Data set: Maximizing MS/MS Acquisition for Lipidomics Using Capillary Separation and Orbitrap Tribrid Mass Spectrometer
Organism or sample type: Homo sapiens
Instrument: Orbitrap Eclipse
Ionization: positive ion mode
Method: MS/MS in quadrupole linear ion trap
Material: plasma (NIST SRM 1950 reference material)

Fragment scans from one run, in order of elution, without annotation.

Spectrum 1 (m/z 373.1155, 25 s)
peak_mz: 56.9630 70.9420 73.0530 74.9040 83.0030 90.9910 92.0350 93.0240 100.9931 111.0220 112.0510 129.1180 130.0870 145.0450 146.9690 147.9840 149.0181 149.9100 151.0930 166.9671 168.0561 168.9901 186.9511 193.1020 270.8840 284.9940 286.1040 286.9840 301.0100 303.1770 317.0641 336.9711 354.9370 355.3530 356.0890 357.0641
rel. int.: 48 46 499 95 68 542 51 176 86 159 62 140 98 57 42 50 122 79 69 44 103 154 85 55 82 237 60 999 148 230 67 49 168 56 40 477

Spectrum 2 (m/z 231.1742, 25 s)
peak_mz: 55.0000 56.9020 68.9960 96.9251 99.0070 99.9890 101.0250 102.0521 108.9230 110.1220 111.0771 115.0240 117.1110 119.0230 121.0930 130.9851 135.0161 144.0541 146.9991 149.1240 156.0950 157.0611 158.0410 160.9650 167.1070 169.0961 170.8540 173.0741 174.9671 185.0570 188.9820 199.8351 202.7640 203.2200 213.0560 220.8161
rel. int.: 484 837 746 476 384 221 404 467 315 267 232 232 392 273 527 547 372 341 941 419 281 999 237 821 521 255 283 620 969 955 364 219 240 815 630 200

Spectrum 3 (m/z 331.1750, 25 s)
peak_mz: 81.0160 85.1130 98.0820 99.0251 108.1371 109.0570 112.9550 123.1200 129.1370 148.9500 158.9430 161.0200 169.2000 190.8350 195.0200 199.1460 200.2280 201.8740 202.8670 206.2360 210.1531 211.0841 222.8190 228.9340 229.9990 233.0350 234.0240 255.0610 267.8781 272.0180 286.7170 289.0210 296.0010 313.8820 315.2640 323.3240
rel. int.: 103 66 46 597 131 41 317 55 46 999 85 60 46 52 75 48 65 41 46 45 61 47 100 55 92 62 79 50 66 47 42 45 54 43 81 85

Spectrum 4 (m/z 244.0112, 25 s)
peak_mz: 55.0150 72.9901 84.9630 112.0130 129.9070 131.9310 159.9361 162.0350 188.0381 216.0020 226.0090 233.9810
rel. int.: 999 311 107 132 53 54 413 44 44 147 43 58

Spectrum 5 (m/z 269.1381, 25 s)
peak_mz: 54.9290 55.9590 56.9550 71.0441 99.0591 100.0130 158.0150
rel. int.: 314 97 114 78 999 580 209

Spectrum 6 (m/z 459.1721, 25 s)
peak_mz: 73.0440 91.0631 127.1701 149.0181 149.8951 166.9550 167.9250 220.8960 221.2030 222.0161 225.0460 226.0961 227.1860 228.0261 239.1080 240.1210 245.8091 281.0570 295.1780 296.1391 298.9290 299.2800 299.9690 300.8320 312.8460 314.2660 317.9641 319.0901 330.0810 333.4040 342.1010 361.2010 369.7930 370.1170 379.7470 443.2050
rel. int.: 321 135 67 724 205 539 329 193 244 408 999 699 97 124 607 642 61 133 133 314 368 334 851 92 56 119 76 102 70 64 56 59 75 82 62 55

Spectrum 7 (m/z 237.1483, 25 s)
peak_mz: 56.9430 58.9450 66.9220 69.0250 71.0080 78.8920 82.8971 85.0501 90.9930 92.9770 95.0411 98.9020 105.0380 109.0371 110.9390 113.0111 121.1150 133.0961 135.1490 137.1370 142.1291 148.9920 153.1690 154.8891 158.8440 159.1881 161.0300 162.9211 175.0420 177.1171 178.8871 181.0651 191.0281 193.1721 218.9010 219.9511
rel. int.: 865 999 309 760 209 235 338 308 246 217 960 241 476 558 297 221 523 445 534 257 180 211 261 179 224 212 776 482 319 411 273 276 613 190 236 434

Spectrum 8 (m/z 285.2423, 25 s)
peak_mz: 54.9880 62.9230 71.0071 80.9541 83.0311 84.9741 89.0901 90.0940 95.0441 96.9830 99.0390 109.0811 112.0821 124.9390 134.9260 139.1700 142.0701 143.0580 144.0270 157.9670 159.8710 160.8890 169.9791 171.1110 172.1051 178.0100 187.0721 188.0730 197.0230 216.0110 243.9010 257.1870 267.2110 267.8961 268.9340 270.9670
rel. int.: 267 113 205 107 98 100 288 109 88 186 882 119 109 320 99 79 761 631 999 86 567 158 109 82 221 85 84 119 106 331 87 93 119 79 864 179

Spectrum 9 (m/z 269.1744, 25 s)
peak_mz: 56.9501 81.0490 98.9481
rel. int.: 45 43 999

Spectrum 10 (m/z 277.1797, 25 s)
peak_mz: 57.0780 59.9670 70.9931 80.9850 81.9940 90.8920 97.0481 99.0921 110.0880 110.9440 121.1380 125.1410 134.9051 136.0911 138.1490 155.0201 156.8341 159.1310 161.0180 162.0271 162.8010 180.1400 182.9601 187.0890 188.0060 189.9410 194.0941 199.9370 200.9631 203.9790 208.0550 218.0780 220.2660 221.9750 235.9680 236.7321
rel. int.: 542 999 185 175 105 125 274 209 273 228 107 109 134 176 122 325 314 579 393 288 171 181 184 150 148 325 112 155 272 390 140 253 150 390 334 194

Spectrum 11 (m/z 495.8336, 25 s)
peak_mz: 215.9751 216.9520 234.7611 241.0870 261.0810 275.9840 279.1770 294.2580 296.8930 297.8321 300.0810 314.2720 316.0891 319.7450 321.0820 326.8930 334.7390 343.3880 343.7820 348.1290 350.9410 363.7640 383.0471 384.2730 404.7810 411.9350 422.8780 429.1360 431.2270 442.8560 453.5350 460.7170 471.3501 478.5150 478.8860 492.7860
rel. int.: 186 166 195 188 234 354 284 258 496 235 168 272 226 205 502 421 223 328 228 246 229 372 390 224 472 202 229 216 209 654 326 192 520 446 999 250

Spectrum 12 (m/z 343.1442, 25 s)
peak_mz: 56.9660 69.0560 70.9860 73.0230 75.0840 91.0070 91.9810 93.0540 94.9970 97.0450 99.0091 100.0370 101.0630 104.9790 109.0700 115.0340 125.0330 129.0801 135.1501 139.0380 163.0410 182.1220 189.1860 195.1380 202.0900 220.1140 226.0291 239.9170 240.2740 242.9901 246.1860 255.2310 257.2080 265.2600 325.1541 327.0750
rel. int.: 171 90 129 696 194 793 100 123 88 74 405 157 265 993 173 256 123 126 105 70 999 81 81 95 586 821 73 68 123 126 82 149 153 77 179 340

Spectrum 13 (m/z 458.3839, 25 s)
peak_mz: 74.0360 85.8630 87.9300 88.9100 111.0720 127.0720 129.0741 130.8491 141.1530 142.0840 153.0870 162.8060 169.8930 172.0941 177.0010 180.9330 183.9320 199.2030 203.1091 216.9101 219.1630 232.8780 243.7720 277.7740 291.8130 317.3490 339.1930 341.0610 345.1430 374.1140 377.1400 385.0890 387.4261 412.8620 413.2990 422.4370
rel. int.: 481 169 169 200 240 999 442 244 163 142 195 187 172 251 276 294 494 215 641 245 154 279 165 276 482 187 189 211 188 468 281 170 299 178 261 141

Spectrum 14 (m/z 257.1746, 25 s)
peak_mz: 54.9760 56.9481 66.9530 69.0460 71.0520 83.0800 84.8810 86.9050 88.1021 94.9580 97.0410 99.0050 105.0770 107.9850 108.9321 113.0830 120.9790 122.1380 136.0340 141.1721 142.0200 151.0710 156.9480 159.1640 173.1111 175.1231 183.1080 187.0811 189.1090 192.9791 201.1990 210.9930 213.1451 215.2130 229.0050 239.0630
rel. int.: 353 894 103 339 227 216 214 172 103 444 182 108 134 999 303 105 233 222 673 278 514 162 119 136 238 292 244 109 135 146 218 207 121 117 191 276

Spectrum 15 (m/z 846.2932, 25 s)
peak_mz: 71.9980 85.9400 107.9420 144.1430 149.0380 164.9410 207.0680 221.2081 222.9220 224.9020 238.8231 239.1600 246.9880 287.8800 294.0540 295.1130 298.8860 313.0150 336.7860 344.9880 354.8850 355.2990 368.9691 374.0080 377.0760 485.2720 546.8670 568.2810 619.9470 632.3340 716.0130 724.6480 751.8890 770.3541 771.8141 838.4191
rel. int.: 94 140 301 138 155 116 136 999 112 408 285 658 102 109 167 298 186 105 98 233 151 112 102 185 121 170 110 94 107 208 127 93 99 142 124 160

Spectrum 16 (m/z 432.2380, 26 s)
peak_mz: 58.0291 68.8970 73.9931 89.0890 90.9591 99.0210 101.9450 116.0920 119.0290 129.9770 135.0601 151.1550 157.8331 169.9531 209.0521 225.9100 227.9031 229.8551 291.2151 291.9741 316.2560 325.1530 340.9541 343.2310 360.2210 360.8061 361.3571 362.0830 362.3880 368.3180 368.9300 385.4110 402.3460 413.7440 414.1900 415.9310
rel. int.: 164 73 97 119 224 387 69 73 999 67 579 86 74 81 227 80 94 95 97 124 136 69 117 67 87 281 105 322 108 72 131 69 78 313 652 93

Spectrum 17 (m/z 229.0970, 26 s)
peak_mz: 55.0370 55.9640 56.9450 68.9280 70.0090 81.0200 84.9250 85.9090 88.0910 88.9440 90.1011 94.9661 97.1000 100.0600 100.8640 102.8790 106.9980 107.8580 108.9520 111.0080 113.0140 114.0080 121.0920 125.0240 129.8311 135.1270 137.0221 139.0381 142.1111 149.1430 154.9480 156.0741 183.9961 186.1190 202.0910 212.0710
rel. int.: 147 59 132 180 76 47 88 53 106 71 40 57 62 999 67 53 42 52 85 50 53 95 44 43 42 48 59 47 84 65 43 87 118 69 307 60

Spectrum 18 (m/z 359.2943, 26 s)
peak_mz: 73.0140 99.0730 100.0470 226.0520 269.1710 270.0861
rel. int.: 44 999 418 45 49 245

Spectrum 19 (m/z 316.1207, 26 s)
peak_mz: 56.9790 71.0201 80.9930 82.9990 85.0330 91.0400 92.0270 93.1011 95.0850 99.0290 121.1001 122.0800 122.9991 139.1090 140.0330 148.9140 149.9761 152.8680 156.0940 157.9211 159.0830 167.0611 193.0451 203.2480 203.9940 208.8971 216.1391 217.9731 226.0190 227.1050 228.0141 244.9560 260.1480 262.9690 297.9550 299.1171
rel. int.: 788 198 452 167 237 221 179 203 346 138 228 233 315 999 592 244 356 195 161 168 140 270 160 165 257 126 298 222 134 681 176 181 141 171 482 146

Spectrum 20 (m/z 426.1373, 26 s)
peak_mz: 56.9450 71.0741 121.0451 139.0070 185.0661 203.1810
rel. int.: 95 137 111 272 270 999

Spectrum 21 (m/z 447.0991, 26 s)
peak_mz: 56.9621 71.0270 73.0100 85.0050 91.0541 99.0571 99.9210 148.9541 151.0261 167.0010 223.0550 225.0701 326.8030 342.8130 344.9990 358.8250 359.1870 360.0410 360.3960 360.9540
rel. int.: 120 204 202 131 161 292 86 999 59 213 88 59 43 101 58 128 89 94 86 746

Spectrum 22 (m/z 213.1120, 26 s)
peak_mz: 55.0050 56.9320 67.0490 68.9171 71.0121 72.9810 81.0780 83.0191 85.0570 93.0471 96.9560 99.0170 102.9380 105.0121 106.9930 110.1271 111.1260 113.0160 119.1071 123.0321 126.0300 127.0880 129.1581 131.1380 135.1460 136.9400 139.0930 141.1000 143.0261 149.1490 156.1710 157.0730 158.8520 170.9070 184.9330 195.1260
rel. int.: 717 531 61 999 173 76 124 150 157 93 380 833 50 56 240 97 189 208 96 121 324 189 107 83 129 95 136 411 103 52 56 243 71 143 201 183

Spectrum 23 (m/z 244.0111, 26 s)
peak_mz: 56.9641 69.0610 72.9650 83.0150 96.9540 99.0360 101.1150 104.8840 109.0900 112.0011 113.9160 115.0981 118.8700 122.9921 134.1350 146.0010 150.9771 158.1680 159.9011 161.9140 162.9361 163.9930 193.1480 203.8280 204.9340 215.8740 217.9901 222.9421
rel. int.: 55 475 58 105 89 50 55 51 69 55 49 999 45 61 72 41 47 41 156 301 55 52 63 42 48 66 278 76

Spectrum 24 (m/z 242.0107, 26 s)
peak_mz: 56.9620 66.9890 68.9070 72.0700 73.8761 81.0191 84.1141 87.9441 95.0331 97.0460 101.0720 105.9741 113.0380 114.0520 126.0250 130.0161 132.9230 134.9730 139.8961 148.0900 152.0460 154.8730 156.8750 158.0090 159.8970 161.1520 164.1690 168.9801 175.9850 186.0741 196.0100 206.8381 213.9520 216.0730 224.0371 225.9601
rel. int.: 139 78 93 88 72 61 185 137 126 71 71 87 60 151 676 110 70 79 118 111 88 65 59 999 223 140 62 149 243 234 91 74 220 757 173 89

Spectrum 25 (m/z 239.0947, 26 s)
peak_mz: 42.9470 44.9280 57.0170 72.0930 72.9690 74.0510 81.0790 82.0381 86.1070 88.0660 89.1040 91.0290 91.9160 96.0201 96.8700 98.8690 103.0921 107.0580 110.1230 110.8580 122.9501 133.0180 135.1150 137.0020 138.9451 150.0050 152.0081 154.0020 157.8940 162.0380 167.9080 186.0761 205.2000 212.1260 222.0780 222.9110
rel. int.: 97 277 158 60 294 175 97 81 133 46 180 269 70 95 78 78 154 45 81 45 63 120 53 132 79 125 71 51 157 63 50 107 49 170 999 60

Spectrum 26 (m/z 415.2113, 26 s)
peak_mz: 72.9360 90.9850 119.0660 133.0741 134.9900 344.9550
rel. int.: 267 171 999 53 63 525

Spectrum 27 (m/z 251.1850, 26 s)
peak_mz: 55.0620 57.0370 59.0020 66.9110 76.9440 78.9110 86.9530 88.1041 95.9690 97.9140 98.9210 101.0440 109.1250 121.9850 123.0990 124.9251 132.8960 136.1240 140.0990 148.8571 150.0210 151.1450 152.8690 169.8921 176.2170 178.8611 192.0321 193.1610 196.1651 205.8250 208.1440 209.9250 223.9970 229.2070 234.0550 235.1400
rel. int.: 50 626 999 96 68 69 62 50 115 96 149 471 94 63 100 62 65 49 91 411 313 78 51 91 63 84 90 132 607 84 73 57 239 154 364 721

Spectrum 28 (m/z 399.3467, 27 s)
peak_mz: 54.8990 55.9970 56.9800 58.0140 72.0800 84.0210 85.0170 86.0450 88.0031 101.1281 101.9700 110.9800 124.0660 129.0380 129.9030 143.1300 146.9780 155.1610 158.8490 159.1750 162.0040 167.7950 184.9490 199.0611 200.0790 213.0191 215.1961 249.1690 254.9080 256.0791 259.1800 260.2740 279.3080 347.0170 382.1550 385.1320
rel. int.: 370 224 720 409 203 332 616 514 528 855 474 520 152 603 306 137 450 211 119 151 149 143 207 821 148 218 462 218 146 394 999 172 121 128 149 137

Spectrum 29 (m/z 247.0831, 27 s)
peak_mz: 54.9170 56.9150 68.9540 71.0410 81.0291 83.0270 95.0680 97.0971 100.0510 107.0080 109.0891 111.1181 116.1471 119.0510 121.0381 122.9760 130.9751 133.0331 133.8890 135.0810 143.0250 149.0871 158.9450 163.1980 168.0161 173.0221 175.1650 177.2140 187.2421 189.2240 191.0971 201.1701 205.2111 224.1760 229.1780 229.9731
rel. int.: 183 221 193 139 176 206 233 164 264 102 392 165 216 114 314 259 166 178 104 272 121 154 314 163 189 189 105 109 145 182 148 117 138 999 540 108

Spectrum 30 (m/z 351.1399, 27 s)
peak_mz: 56.9420 59.0460 71.0530 98.9420 101.0201 103.0890 123.0931 124.9990 133.1550 135.1250 143.1310 147.1110 149.0210 149.9040 151.0881 196.9041 207.1901 213.0341 221.1820 223.1450 226.9981 228.0381 231.9561 234.9200 246.1690 255.1440 265.0681 291.1381 293.1260 314.8890 315.2321 322.8140 331.7320 332.9710 333.3880 334.0661
rel. int.: 241 81 58 108 999 48 83 51 50 69 64 109 83 44 48 54 47 44 69 52 66 554 49 63 90 86 62 77 46 56 44 64 60 156 115 54
